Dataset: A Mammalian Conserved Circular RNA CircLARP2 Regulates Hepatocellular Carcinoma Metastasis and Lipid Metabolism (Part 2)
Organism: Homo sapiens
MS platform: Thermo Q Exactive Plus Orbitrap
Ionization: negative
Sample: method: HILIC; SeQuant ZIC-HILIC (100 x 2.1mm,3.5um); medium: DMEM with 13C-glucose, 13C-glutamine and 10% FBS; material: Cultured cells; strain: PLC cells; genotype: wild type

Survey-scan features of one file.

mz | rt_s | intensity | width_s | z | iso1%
538.315 | 281 | 3.2e6 | 2 | 1 | 30
447.112 | 281 | 1.4e6 | 16 | 1 | 25
551.359 | 281 | 1.4e6 | 2 | 1 | 46
515.309 | 281 | 1.4e6 | 2 | 1 | 33
525.343 | 281 | 1.2e6 | 2 | 1 | 46
115.920 | 281 | 6.5e6 | 5 | - | -
527.349 | 281 | 1.3e6 | 2 | - | -
350.125 | 283 | 1.4e6 | 15 | - | -
401.122 | 283 | 6.0e6 | 16 | - | -
419.081 | 283 | 4.4e6 | 16 | - | -
295.227 | 283 | 1.5e6 | 3 | - | -
405.065 | 283 | 1.3e6 | 16 | - | -
450.262 | 285 | 1.5e6 | 2 | 1 | 26
311.201 | 286 | 7.1e6 | 2 | 1 | 22
469.110 | 286 | 3.0e6 | 19 | - | -
297.243 | 289 | 5.5e6 | 4 | 1 | 21
295.227 | 289 | 3.5e6 | 4 | 1 | 19
524.278 | 289 | 2.0e6 | 2 | 1 | 33
527.288 | 289 | 1.2e6 | 2 | 1 | 37
541.325 | 290 | 7.1e6 | 2 | 1 | 26
538.315 | 290 | 4.1e6 | 2 | 1 | 34
551.359 | 290 | 1.6e6 | 2 | 1 | 57
588.331 | 290 | 3.0e6 | 2 | 1 | 35
591.341 | 290 | 2.8e6 | 2 | 1 | 28
553.365 | 290 | 1.5e6 | 2 | 1 | 28
347.171 | 291 | 8.4e6 | 2 | 1 | 17
301.166 | 291 | 3.1e6 | 2 | 1 | 11
450.263 | 293 | 4.6e6 | 2 | 1 | 25
567.341 | 293 | 4.4e6 | 2 | 1 | 26
564.331 | 293 | 2.9e6 | 2 | 1 | 36
453.273 | 294 | 3.1e6 | 2 | 1 | 28
500.278 | 294 | 1.2e7 | 2 | 1 | 29
503.288 | 294 | 5.6e6 | 2 | 1 | 30
568.266 | 294 | 1.7e6 | 2 | 1 | 28
527.288 | 296 | 2.4e6 | 2 | 1 | 34
295.228 | 296 | 2.1e6 | 2 | 1 | 19
524.278 | 296 | 4.0e6 | 2 | 1 | 35
356.187 | 297 | 2.5e6 | 2 | 1 | 23
591.341 | 298 | 1.9e6 | 2 | 1 | 29
476.278 | 298 | 1.5e6 | 2 | 1 | 31
